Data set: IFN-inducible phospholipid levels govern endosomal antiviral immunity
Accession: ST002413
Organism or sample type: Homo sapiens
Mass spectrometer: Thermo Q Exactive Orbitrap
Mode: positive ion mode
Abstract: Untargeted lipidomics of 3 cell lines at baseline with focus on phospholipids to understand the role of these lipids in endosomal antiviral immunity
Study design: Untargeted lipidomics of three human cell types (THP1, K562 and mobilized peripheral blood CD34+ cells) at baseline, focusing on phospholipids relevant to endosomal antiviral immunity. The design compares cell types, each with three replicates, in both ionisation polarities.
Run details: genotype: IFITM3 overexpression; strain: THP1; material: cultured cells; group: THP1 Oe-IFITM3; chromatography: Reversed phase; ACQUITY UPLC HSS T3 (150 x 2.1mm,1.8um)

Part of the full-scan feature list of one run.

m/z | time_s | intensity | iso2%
623.3169 | 362 | 2.3e4 | -
526.3143 | 363 | 2.1e5 | -
658.5100 | 363 | 1.5e5 | 9
328.3212 | 363 | 3.5e4 | -
473.3451 | 363 | 3.4e4 | -
360.3625 | 363 | 2.8e4 | -
548.2962 | 363 | 2.1e4 | -
509.4164 | 363 | 1.9e4 | -
489.3183 | 363 | 1.3e4 | -
399.3582 | 364 | 1.9e5 | -
457.4115 | 364 | 3.9e4 | -
296.2949 | 364 | 2.8e4 | -
703.4719 | 364 | 1.9e4 | -
725.4837 | 364 | 1.8e4 | -
681.4588 | 364 | 1.6e4 | -
421.3398 | 364 | 1.8e4 | -
594.3766 | 364 | 1.7e4 | -
524.3353 | 366 | 2.1e4 | -
454.2932 | 366 | 1.5e4 | -
141.1339 | 368 | 1.4e4 | -
424.3632 | 368 | 2.5e5 | 65
614.4839 | 368 | 2.3e5 | -
518.3220 | 368 | 7.2e4 | -
429.3189 | 368 | 5.9e4 | -
369.3364 | 368 | 4.8e4 | -
465.3902 | 368 | 4.5e4 | -
407.3369 | 368 | 3.8e4 | -
541.3504 | 368 | 2.0e4 | -
211.2170 | 368 | 1.8e4 | -
522.3558 | 370 | 1.1e5 | -
570.4578 | 373 | 3.0e5 | 6
162.1279 | 373 | 1.9e4 | -
303.2320 | 373 | 2.8e4 | -
414.3578 | 373 | 1.9e4 | -
198.1986 | 373 | 1.7e4 | -
197.2108 | 373 | 1.4e4 | -
380.3372 | 375 | 1.1e5 | -
363.3106 | 375 | 9.3e4 | -
421.3638 | 375 | 7.0e4 | -
385.2926 | 375 | 3.3e4 | -
450.4153 | 375 | 1.7e4 | -
476.3584 | 377 | 4.0e4 | -
804.6041 | 377 | 2.7e4 | -
454.2930 | 377 | 2.5e5 | -
228.2324 | 377 | 3.4e4 | -
441.3207 | 377 | 3.2e4 | -
476.2753 | 377 | 2.2e4 | -
132.1333 | 378 | 2.9e4 | -
550.3504 | 378 | 2.6e4 | -
141.1328 | 378 | 1.8e4 | -
425.3741 | 379 | 7.6e4 | -
480.3088 | 379 | 6.4e4 | -
421.2712 | 379 | 1.6e4 | -
760.5782 | 380 | 4.1e4 | -
544.3376 | 381 | 3.0e4 | -
848.6299 | 381 | 1.7e4 | -
155.1490 | 382 | 2.2e4 | -
282.2792 | 382 | 6.2e4 | -
300.2898 | 382 | 6.0e4 | -
319.2845 | 382 | 4.4e4 | -
251.0469 | 382 | 4.3e4 | -
377.3374 | 382 | 3.8e4 | -
587.3558 | 382 | 3.6e4 | -
336.3109 | 382 | 3.1e4 | -
487.3607 | 384 | 3.1e4 | -
523.4320 | 384 | 1.7e4 | -
716.5520 | 384 | 6.3e4 | -
512.3351 | 384 | 2.5e4 | -
485.1128 | 384 | 2.4e4 | -
428.3849 | 386 | 9.2e4 | -
336.3261 | 386 | 6.7e4 | -
480.3457 | 386 | 6.0e4 | -
412.3900 | 386 | 4.8e4 | -
132.1341 | 386 | 2.3e4 | -
503.3348 | 386 | 1.7e4 | -
376.3187 | 388 | 1.7e4 | -
508.3039 | 388 | 2.3e4 | -
357.3476 | 388 | 2.2e4 | -
141.1330 | 388 | 1.7e4 | -
480.3087 | 389 | 1.9e5 | -
464.3587 | 389 | 2.6e4 | -
392.3136 | 389 | 2.2e4 | -
505.3847 | 389 | 1.7e4 | -
502.2903 | 389 | 1.7e4 | -
510.3558 | 389 | 1.4e4 | -
672.5258 | 390 | 9.5e4 | -
443.3345 | 390 | 7.2e4 | -
402.3579 | 391 | 2.4e5 | -
438.3791 | 391 | 2.3e5 | 5
479.4058 | 391 | 6.4e4 | -
275.2584 | 391 | 2.1e4 | -
694.4642 | 391 | 1.4e4 | -
508.4577 | 392 | 1.3e4 | -
132.1332 | 393 | 2.8e4 | -
410.3742 | 393 | 1.5e5 | -
352.3211 | 393 | 7.5e4 | -
480.3456 | 393 | 7.0e4 | -
374.3031 | 393 | 2.4e4 | -
733.5182 | 393 | 2.3e4 | -
628.4996 | 395 | 1.4e5 | 9
504.3425 | 395 | 5.0e4 | -
439.4260 | 395 | 1.4e4 | -
360.3626 | 395 | 7.3e4 | -
129.1025 | 395 | 1.4e4 | -
711.5053 | 397 | 2.7e4 | -
302.3055 | 397 | 2.6e4 | -
372.3474 | 397 | 2.1e5 | -
394.3530 | 397 | 9.6e4 | -
377.3264 | 397 | 3.2e4 | -
510.3561 | 397 | 2.2e4 | -
674.4837 | 397 | 1.6e4 | -
768.5378 | 397 | 1.5e4 | -
435.3796 | 398 | 8.1e4 | -
399.3084 | 398 | 3.0e4 | -
376.3981 | 398 | 2.3e4 | -
361.3660 | 398 | 2.0e4 | -
464.4314 | 398 | 1.5e4 | -
584.4735 | 399 | 2.1e5 | 7
361.3787 | 399 | 5.5e4 | -
556.3978 | 399 | 4.3e4 | -
689.4925 | 399 | 4.1e4 | -
141.1331 | 399 | 1.7e4 | -
667.4789 | 401 | 4.4e4 | -
255.2320 | 401 | 1.8e4 | -
806.0408 | 401 | 1.4e4 | -
650.4393 | 402 | 6.8e4 | -
420.3321 | 402 | 4.7e4 | -
461.3587 | 402 | 3.6e4 | -
389.4103 | 402 | 2.5e4 | -
846.6147 | 402 | 2.2e4 | -
724.5124 | 402 | 2.1e4 | -
783.5264 | 402 | 2.0e4 | -
416.3733 | 402 | 1.8e4 | -
428.3734 | 404 | 1.1e5 | -
440.3154 | 404 | 6.6e4 | -
645.4660 | 404 | 4.5e4 | -
141.1331 | 404 | 1.6e4 | -
540.4473 | 404 | 2.9e5 | 7
375.3947 | 404 | 1.0e5 | -
460.2800 | 404 | 9.7e4 | -
508.3766 | 404 | 6.3e4 | -
482.2621 | 404 | 4.1e4 | -
504.3906 | 404 | 2.3e4 | -
171.1380 | 404 | 1.5e4 | -
623.4527 | 406 | 4.7e4 | -
391.3530 | 406 | 3.6e4 | -
468.3089 | 406 | 1.9e4 | -
761.5135 | 406 | 1.7e4 | -
235.2502 | 406 | 1.4e4 | -
802.5891 | 406 | 2.9e4 | -
350.3266 | 406 | 1.7e4 | -
151.0967 | 406 | 1.4e4 | -
417.3365 | 408 | 3.5e4 | -
524.3720 | 408 | 2.8e4 | -
680.4861 | 408 | 2.1e4 | -
435.3471 | 408 | 1.6e4 | -
399.3263 | 408 | 1.4e4 | -
739.5003 | 408 | 1.9e4 | -
601.4398 | 409 | 5.3e4 | -
305.2477 | 409 | 2.4e4 | -
398.3630 | 410 | 1.2e5 | -
688.4990 | 410 | 4.7e4 | -
758.5625 | 410 | 3.4e4 | -
658.4732 | 410 | 2.6e4 | -
717.4870 | 410 | 1.8e4 | -
496.4210 | 411 | 2.9e5 | 5
579.4266 | 411 | 5.3e4 | -
501.3762 | 411 | 3.2e4 | -
818.6203 | 411 | 1.8e4 | -
537.4476 | 411 | 1.7e4 | -
132.1333 | 412 | 3.0e4 | -
636.4601 | 412 | 2.7e4 | -
141.1328 | 412 | 1.8e4 | -
155.1477 | 413 | 2.4e4 | -
464.3142 | 413 | 5.6e4 | -
557.4135 | 415 | 4.9e4 | -
714.5356 | 415 | 3.2e4 | -
235.2503 | 415 | 1.5e4 | -
1096.7925 | 415 | 1.4e4 | -
228.2688 | 415 | 3.3e4 | -
614.4476 | 415 | 3.1e4 | -
774.5938 | 415 | 2.7e4 | -
155.1479 | 417 | 2.4e4 | -
141.1331 | 417 | 1.8e4 | -
535.4005 | 417 | 4.3e4 | -
1052.7661 | 417 | 1.6e4 | -
654.3321 | 418 | 6.3e4 | -
493.4214 | 418 | 5.4e4 | -
637.3054 | 418 | 4.0e4 | -
592.4342 | 418 | 3.0e4 | -
695.3584 | 418 | 2.0e4 | -
452.3947 | 419 | 2.1e5 | 4
457.3501 | 419 | 7.3e4 | -
670.5102 | 419 | 3.6e4 | -
730.5675 | 419 | 3.5e4 | -
518.4056 | 419 | 2.7e4 | -
522.4732 | 419 | 1.6e4 | -
338.3416 | 419 | 1.3e4 | -
284.3313 | 420 | 6.4e4 | -
473.3239 | 420 | 1.3e4 | -
300.2899 | 421 | 7.3e4 | -
513.3876 | 421 | 4.3e4 | -
1008.7400 | 421 | 2.2e4 | -
452.3126 | 422 | 2.7e4 | -
427.3897 | 422 | 6.2e4 | -
464.3142 | 422 | 6.0e4 | -
128.9537 | 422 | 4.3e4 | -
496.3765 | 422 | 1.5e4 | -
170.1289 | 424 | 9.8e4 | -
425.2875 | 424 | 5.3e4 | -
686.5412 | 424 | 4.8e4 | -
301.2115 | 424 | 4.5e4 | -
546.3538 | 424 | 3.9e4 | -
445.2334 | 424 | 3.4e4 | -
626.4839 | 424 | 3.1e4 | -
430.2714 | 424 | 2.8e4 | -
403.3057 | 424 | 2.7e4 | -
488.3244 | 424 | 2.5e4 | -
964.7142 | 424 | 2.5e4 | -
548.4083 | 424 | 2.4e4 | -
437.1946 | 424 | 1.7e4 | -
478.1716 | 424 | 1.5e4 | -
491.3739 | 424 | 3.2e4 | -
395.2206 | 424 | 1.7e4 | -
413.3239 | 426 | 3.4e4 | -
478.4468 | 426 | 1.8e4 | -
408.3686 | 426 | 8.6e4 | -
214.2531 | 426 | 2.7e4 | -
526.3950 | 426 | 2.0e4 | -
449.3952 | 427 | 5.8e4 | -
416.3485 | 427 | 4.6e4 | -
330.3367 | 427 | 2.9e4 | -
920.6882 | 427 | 2.5e4 | -
200.1646 | 427 | 2.0e4 | -
469.3622 | 427 | 1.8e4 | -
642.5153 | 428 | 5.3e4 | -
132.1333 | 430 | 3.0e4 | -
582.4578 | 430 | 2.0e4 | -
141.1329 | 430 | 1.9e4 | -
876.6619 | 431 | 2.9e4 | -
326.3055 | 431 | 2.8e4 | -
452.3128 | 431 | 4.6e4 | -
270.2792 | 431 | 3.0e4 | -
504.3062 | 433 | 8.0e4 | -
526.2887 | 433 | 3.8e4 | -
554.1762 | 433 | 2.2e4 | -
493.4000 | 433 | 2.0e4 | -
417.3365 | 433 | 1.8e4 | -
791.5603 | 433 | 1.6e4 | -
457.3293 | 433 | 1.4e4 | -
598.4889 | 433 | 8.1e4 | -
552.4029 | 433 | 4.7e4 | -
391.3420 | 433 | 3.0e4 | -
412.3899 | 435 | 1.7e5 | -
354.3367 | 435 | 6.3e4 | -
336.3262 | 435 | 4.3e4 | -
376.3188 | 435 | 3.7e4 | -
405.3688 | 435 | 4.3e4 | -
832.6354 | 435 | 3.3e4 | -
769.5466 | 435 | 2.3e4 | -
538.4318 | 435 | 1.5e4 | -
155.1481 | 436 | 2.5e4 | -
747.5338 | 437 | 3.3e4 | -
327.2271 | 437 | 2.7e4 | -
141.1332 | 438 | 2.0e4 | -
554.4629 | 439 | 9.0e4 | -
788.6096 | 439 | 3.9e4 | -
725.5207 | 439 | 3.6e4 | -
132.1337 | 439 | 3.0e4 | -
239.2483 | 440 | 1.6e4 | -
703.5079 | 442 | 4.9e4 | -
508.3765 | 442 | 2.8e4 | -
364.3423 | 442 | 2.2e4 | -
347.3158 | 442 | 2.2e4 | -
141.1330 | 442 | 2.0e4 | -
353.2663 | 442 | 9.2e4 | -
313.2738 | 442 | 3.0e4 | -
744.5833 | 442 | 2.4e4 | -
331.2844 | 442 | 1.6e4 | -
282.2792 | 444 | 2.3e4 | -
235.2499 | 444 | 2.1e4 | -
249.2672 | 444 | 1.5e4 | -
681.4946 | 444 | 5.9e4 | -
132.1335 | 444 | 3.5e4 | -
190.1591 | 444 | 2.6e4 | -
510.4367 | 445 | 7.0e4 | -
659.4817 | 446 | 7.7e4 | -
339.2896 | 446 | 1.5e4 | -
430.3893 | 447 | 2.6e5 | 4
700.5571 | 447 | 2.7e4 | -
385.3789 | 447 | 2.4e4 | -
533.2804 | 447 | 1.5e4 | -
874.6460 | 448 | 1.8e4 | -
510.3924 | 449 | 1.7e5 | -
532.3736 | 449 | 1.9e4 | -
770.5985 | 449 | 1.4e4 | -
637.4685 | 449 | 8.2e4 | -
425.3260 | 449 | 1.6e4 | -
303.2898 | 449 | 1.4e4 | -
460.3636 | 451 | 2.1e4 | -
615.4555 | 451 | 7.4e4 | -
466.4106 | 451 | 5.3e4 | -
830.6201 | 451 | 2.4e4 | -
471.3660 | 451 | 2.1e4 | -
465.3191 | 451 | 1.5e4 | -
507.4371 | 451 | 1.4e4 | -
379.2820 | 453 | 5.9e4 | -
656.5309 | 453 | 2.9e4 | -
357.3000 | 453 | 1.4e4 | -
132.1333 | 453 | 3.3e4 | -
393.2977 | 453 | 3.1e4 | -
413.3627 | 453 | 1.9e4 | -
593.4422 | 455 | 7.5e4 | -
1168.8505 | 455 | 1.6e4 | -
408.3085 | 456 | 2.8e5 | -
226.1802 | 456 | 7.1e4 | -
424.2823 | 456 | 6.1e4 | -
487.4470 | 456 | 5.3e4 | -
209.1537 | 456 | 5.2e4 | -
270.2429 | 456 | 5.0e4 | -
175.1482 | 456 | 3.5e4 | -
173.1326 | 456 | 3.0e4 | -
227.2118 | 456 | 2.9e4 | -
191.1431 | 456 | 2.5e4 | -
786.5937 | 456 | 2.5e4 | -
362.3028 | 456 | 1.7e4 | -
132.0845 | 456 | 1.6e4 | -
229.1800 | 456 | 1.5e4 | -
308.2949 | 456 | 1.5e4 | -
400.3786 | 457 | 1.5e5 | -
473.4315 | 457 | 1.1e5 | -
488.3114 | 457 | 1.1e5 | -
250.1778 | 457 | 5.8e4 | -
271.2268 | 457 | 5.3e4 | -
510.2936 | 457 | 5.2e4 | -
193.1589 | 457 | 3.6e4 | -
266.1728 | 457 | 3.1e4 | -
211.1694 | 457 | 3.0e4 | -
244.1910 | 457 | 2.7e4 | -
208.1697 | 457 | 1.7e4 | -
503.4420 | 457 | 1.6e4 | -
221.1752 | 457 | 1.4e4 | -
210.1854 | 457 | 1.3e4 | -
391.3418 | 458 | 1.1e5 | -
413.3238 | 458 | 1.0e5 | -
468.3467 | 458 | 8.1e4 | -
571.4291 | 458 | 6.9e4 | -
408.3685 | 458 | 4.0e4 | -
612.5046 | 458 | 3.4e4 | -
1124.8243 | 458 | 2.5e4 | -
422.3841 | 458 | 2.6e4 | -
463.4106 | 460 | 2.3e4 | -
549.4160 | 460 | 8.4e4 | -
742.5679 | 460 | 3.9e4 | -
1080.7979 | 460 | 3.3e4 | -
496.9003 | 460 | 1.5e4 | -
234.9175 | 460 | 1.4e4 | -
883.5324 | 462 | 1.5e4 | -
568.4785 | 463 | 3.7e4 | -
885.5474 | 463 | 1.3e4 | -
363.2529 | 464 | 6.1e4 | -
527.4032 | 464 | 5.7e4 | -
1036.7721 | 464 | 3.7e4 | -
385.2349 | 464 | 1.5e4 | -
698.5416 | 465 | 2.5e4 | -
992.7453 | 467 | 4.0e4 | -
256.2270 | 467 | 1.4e4 | -
505.3896 | 467 | 4.6e4 | -
132.1332 | 467 | 3.4e4 | -
419.3842 | 467 | 2.2e4 | -
361.3312 | 467 | 1.5e4 | -
216.1790 | 467 | 1.4e4 | -
524.4525 | 469 | 4.0e4 | -
385.3313 | 469 | 2.1e4 | -
407.3134 | 469 | 1.8e4 | -
903.5587 | 469 | 3.3e4 | -
269.2111 | 469 | 2.3e4 | -
408.3083 | 471 | 1.9e5 | -
244.1909 | 471 | 1.6e5 | -
473.4315 | 471 | 9.6e4 | -
250.1778 | 471 | 7.7e4 | -
226.1802 | 471 | 5.9e4 | -
424.2822 | 471 | 5.3e4 | -
271.2268 | 471 | 5.1e4 | -
266.1727 | 471 | 4.5e4 | -
487.4470 | 471 | 4.4e4 | -
948.7192 | 471 | 4.0e4 | -
209.1537 | 471 | 3.9e4 | -
270.2429 | 471 | 3.8e4 | -
175.1482 | 471 | 3.8e4 | -
193.1589 | 471 | 3.1e4 | -
211.1694 | 471 | 2.9e4 | -
163.1482 | 471 | 2.8e4 | -
483.3770 | 471 | 2.7e4 | -
362.3029 | 471 | 2.5e4 | -
181.1589 | 471 | 2.4e4 | -
173.1326 | 471 | 2.4e4 | -
221.1752 | 471 | 2.3e4 | -
287.2218 | 471 | 2.2e4 | -
191.1431 | 471 | 2.1e4 | -
